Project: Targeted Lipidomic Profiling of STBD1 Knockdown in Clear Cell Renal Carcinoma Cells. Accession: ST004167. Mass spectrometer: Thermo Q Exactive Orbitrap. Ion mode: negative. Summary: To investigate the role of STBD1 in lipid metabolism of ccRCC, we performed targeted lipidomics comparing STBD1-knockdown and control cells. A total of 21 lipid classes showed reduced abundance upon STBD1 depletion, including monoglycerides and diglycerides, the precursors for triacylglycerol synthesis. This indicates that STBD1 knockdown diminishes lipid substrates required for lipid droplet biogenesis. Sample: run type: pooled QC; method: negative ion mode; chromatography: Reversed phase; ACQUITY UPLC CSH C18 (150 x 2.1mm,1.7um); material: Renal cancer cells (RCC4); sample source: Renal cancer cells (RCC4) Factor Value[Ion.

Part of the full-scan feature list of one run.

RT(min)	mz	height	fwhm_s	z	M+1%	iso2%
4.15	529.1834	2.5e4	6	-	-	-
4.15	570.2114	2.4e4	8	-	-	-
4.15	517.1861	2.2e4	10	-	-	-
4.15	516.1872	2.1e4	8	-	-	-
4.15	456.2185	2.0e4	8	-	-	-
4.15	532.1823	1.9e4	6	-	-	-
4.15	441.3032	1.8e4	9	-	-	-
4.15	473.2213	1.8e4	8	-	-	-
4.15	780.5209	1.7e4	6	-	-	-
4.15	521.1886	1.7e4	6	-	-	-
4.15	518.1877	1.6e4	11	-	-	-
4.15	388.8740	1.6e4	18	-	-	-
4.15	533.1820	1.6e4	6	-	-	-
4.15	534.1828	1.5e4	8	-	-	-
4.15	700.1689	1.5e4	6	-	-	-
4.15	859.5715	1.5e4	6	-	-	-
4.17	733.3372	6.3e4	10	1	53	44
4.17	457.2983	5.8e4	11	1	25	-
4.17	431.2987	5.0e4	11	1	33	-
4.17	457.2059	4.3e4	8	-	-	-
4.17	482.1663	2.9e4	11	-	-	-
4.17	457.3344	2.2e4	8	-	-	-
4.17	373.0457	2.1e4	11	-	-	-
4.17	513.1877	1.7e4	10	-	-	-
4.20	743.3660	5.2e4	11	1	56	25
4.20	697.3599	2.3e4	10	1	69	-
4.20	832.2531	1.6e4	8	-	-	-
4.20	502.2030	1.5e4	8	-	-	-
4.20	213.1494	1.5e4	94	-	-	-
4.46	341.2701	1.5e4	16	-	-	-
4.51	370.2790	9.5e4	13	1	27	-
4.61	492.3467	5.0e4	13	1	25	-
4.71	669.4596	1.5e4	9	-	-	-
4.73	515.3539	3.6e4	9	1	35	-
4.81	369.1744	3.8e4	10	1	40	-
4.81	414.1724	2.3e4	9	-	-	-
4.81	398.1771	1.7e4	7	-	-	-
4.86	655.4226	2.5e4	10	1	57	-
4.89	553.4595	2.5e4	8	1	35	-
4.90	839.4883	1.9e4	24	1	55	-
4.90	543.4310	1.5e4	9	-	-	-
4.98	395.1901	1.6e4	8	-	-	-
5.00	459.3275	4.5e4	9	1	40	-
5.03	425.3069	2.1e4	8	-	-	-
5.06	243.9530	4.7e4	43	-	-	-
5.11	815.4880	2.3e4	25	1	59	-
5.11	458.4223	1.8e4	9	-	-	-
5.16	340.9406	2.3e4	40	1	28	-
5.16	226.9624	1.6e4	23	-	-	-
5.29	568.1128	4.6e4	8	1	50	64
5.29	628.1247	2.0e4	10	-	-	-
5.29	533.2177	1.9e4	8	-	-	-
5.31	578.1419	1.5e5	10	1	38	42
5.31	479.2246	9.1e4	10	1	29	40
5.31	588.1705	6.4e4	10	1	39	-
5.31	559.2170	5.7e4	10	1	46	-
5.31	489.2533	2.6e4	10	-	-	-
5.31	638.1529	1.9e4	10	-	-	-
5.31	526.1710	1.5e4	8	-	-	-
5.34	765.4719	3.5e4	11	-	-	-
5.34	818.0671	2.6e4	6	-	-	-
5.34	653.4642	2.3e4	11	-	-	-
5.34	799.1432	1.6e4	10	-	-	-
5.34	800.1442	1.5e4	6	-	-	-
5.37	431.2478	3.3e4	6	-	-	-
5.37	808.0389	1.7e4	6	-	-	-
5.40	459.3275	6.4e4	8	1	40	-
5.40	1326.7524	4.3e4	6	1	48	-
5.42	1001.4787	4.0e4	16	1	65	-
5.42	1069.4649	3.0e4	19	-	-	-
5.42	650.4409	2.6e4	11	-	-	-
5.42	868.5125	2.4e4	16	-	-	-
5.45	583.3777	8.3e4	8	1	40	31
5.45	933.4908	7.8e4	19	1	56	19
5.45	593.4066	5.7e4	8	1	32	-
5.45	505.3328	4.6e4	8	-	-	-
5.50	536.3728	3.7e4	6	-	-	-
5.53	1123.6738	3.7e4	6	-	-	-
5.55	677.4204	1.2e5	6	-	-	-
5.55	474.3624	1.1e5	8	1	36	-
5.55	574.8495	2.1e4	13	-	-	-
5.58	265.1480	1.8e5	8	1	17	-
5.58	412.1925	1.7e5	11	1	30	-
5.58	236.1051	1.2e5	8	-	-	-
5.58	362.9411	9.4e4	9	-	-	-
5.58	221.1543	9.0e4	9	-	-	-
5.58	578.8696	7.5e4	14	-	-	-
5.58	576.8640	7.0e4	11	-	-	-
5.58	508.8765	6.6e4	11	-	-	-
5.58	239.9491	6.0e4	9	-	-	-
5.58	1352.7692	5.8e4	6	-	-	-
5.58	242.1760	5.6e4	13	-	-	-
5.58	351.2517	5.4e4	8	-	-	-
5.58	526.8497	5.4e4	8	-	-	-
5.58	458.8893	5.4e4	11	-	-	-
5.58	498.9159	5.3e4	8	-	-	-
5.58	390.9016	5.1e4	11	-	-	-
5.58	294.9534	4.8e4	8	-	-	-
5.58	562.3882	4.8e4	13	-	-	-
5.58	600.8539	4.6e4	11	-	-	-
5.58	308.9163	4.3e4	14	-	-	-
5.58	458.8624	4.2e4	9	-	-	-
5.58	504.8648	4.1e4	19	-	-	-
5.58	598.8548	4.0e4	13	-	-	-
5.58	386.8622	4.0e4	11	-	-	-
5.58	400.9092	3.8e4	8	-	-	-
5.58	430.9276	3.8e4	13	-	-	-
5.58	221.0244	3.8e4	11	-	-	-
5.58	786.8431	3.7e4	8	-	-	-
5.58	468.8969	3.7e4	11	-	-	-
5.58	402.8851	3.7e4	9	-	-	-
5.58	254.9169	3.7e4	9	-	-	-
5.58	328.1685	3.2e4	8	-	-	-
5.58	511.8529	3.2e4	13	-	-	-
5.58	714.8440	3.2e4	14	-	-	-
5.58	220.1465	2.9e4	11	-	-	-
5.58	427.8587	2.9e4	9	-	-	-
5.58	248.9864	2.9e4	115	-	-	-
5.58	640.8398	2.8e4	14	-	-	-
5.58	569.8488	2.8e4	11	-	-	-
5.58	325.9064	2.8e4	5	-	-	-
5.58	260.9163	2.7e4	8	-	-	-
5.58	672.8604	2.7e4	11	-	-	-
5.58	332.9220	2.7e4	11	-	-	-
5.58	384.8848	2.6e4	16	-	-	-
5.58	204.9399	2.6e4	9	-	-	-
5.58	388.8589	2.5e4	14	-	-	-
5.58	666.8420	2.5e4	13	-	-	-
5.58	444.8916	2.3e4	17	-	-	-
5.58	432.8654	2.2e4	17	-	-	-
5.58	704.8143	2.2e4	16	-	-	-
5.58	203.0598	2.2e4	14	-	-	-
5.58	579.8404	2.1e4	9	-	-	-
5.58	250.9813	1.8e4	16	-	-	-
5.58	404.8819	1.8e4	13	-	-	-
5.58	563.8337	1.8e4	25	-	-	-
5.58	289.8856	1.7e4	16	-	-	-
5.58	255.1963	1.7e4	11	-	-	-
5.58	418.8309	1.7e4	11	-	-	-
5.58	281.1760	1.5e4	16	-	-	-
5.61	396.8913	1.8e5	9	-	-	-
5.61	311.2019	1.7e5	9	1	30	-
5.61	460.1457	1.7e5	6	-	-	-
5.61	791.4876	1.4e5	9	1	48	-
5.61	399.1847	1.4e5	8	1	24	-
5.61	439.8886	1.3e5	9	-	-	-
5.61	371.9011	1.3e5	9	1	37	-
5.61	650.8682	1.3e5	8	-	-	-
5.61	231.9314	1.3e5	6	-	-	-
5.61	418.1586	1.1e5	8	-	-	-
5.61	306.9193	1.1e5	14	-	-	-
5.61	325.2175	1.0e5	13	1	33	-
5.61	656.8854	1.0e5	9	-	-	-
5.61	464.8783	9.1e4	9	-	-	-
5.61	304.9142	8.8e4	9	-	-	-
5.61	206.9722	8.6e4	9	-	-	-
5.61	219.8914	8.6e4	8	-	-	-
5.61	365.8877	8.6e4	8	-	-	-
5.61	322.9139	8.5e4	9	-	-	-
5.61	394.8907	8.3e4	9	-	-	-
5.61	239.9028	8.2e4	9	-	-	-
5.61	254.9262	7.9e4	9	-	-	-
5.61	841.5035	7.8e4	9	1	61	-
5.61	440.8893	7.6e4	9	-	-	-
5.61	507.8757	7.5e4	9	-	-	-
5.61	398.8865	7.4e4	9	-	-	-
5.61	219.8451	7.4e4	14	-	-	-
5.61	205.8393	7.0e4	9	-	-	-
5.61	421.2268	6.7e4	8	-	-	-
5.61	207.8363	6.6e4	11	-	-	-
5.61	470.1978	6.1e4	8	-	-	-
5.61	718.8557	6.1e4	14	-	-	-
5.61	536.8846	5.8e4	9	-	-	-
5.61	382.1817	5.8e4	8	-	-	-
5.61	445.1496	5.8e4	6	-	-	-
5.61	462.8790	5.5e4	9	-	-	-
5.61	367.2643	5.3e4	13	-	-	-
5.61	225.8970	5.3e4	11	-	-	-
5.61	339.2330	5.2e4	8	-	-	-
5.61	400.1690	4.9e4	6	-	-	-
5.61	530.8666	4.8e4	9	-	-	-
5.61	381.2800	4.7e4	13	-	-	-
5.61	433.8748	4.6e4	8	-	-	-
5.61	575.8634	4.5e4	8	-	-	-
5.61	443.8654	4.4e4	13	-	-	-
5.61	466.8741	4.3e4	8	-	-	-
5.61	646.8567	4.3e4	21	-	-	-
5.61	330.8995	4.3e4	8	-	-	-
5.61	442.1503	4.2e4	6	-	-	-
5.61	240.9282	4.1e4	8	-	-	-
5.61	226.9658	4.1e4	9	-	-	-
5.61	504.1176	4.0e4	8	-	-	-
5.61	534.8617	3.8e4	11	-	-	-
5.61	506.1139	3.8e4	6	-	-	-
5.61	215.8681	3.8e4	9	-	-	-
5.61	443.1485	3.7e4	6	-	-	-
5.61	233.9303	3.6e4	8	-	-	-
5.61	420.1556	3.6e4	6	-	-	-
5.61	217.8653	3.5e4	11	-	-	-
5.61	338.1977	3.3e4	11	-	-	-
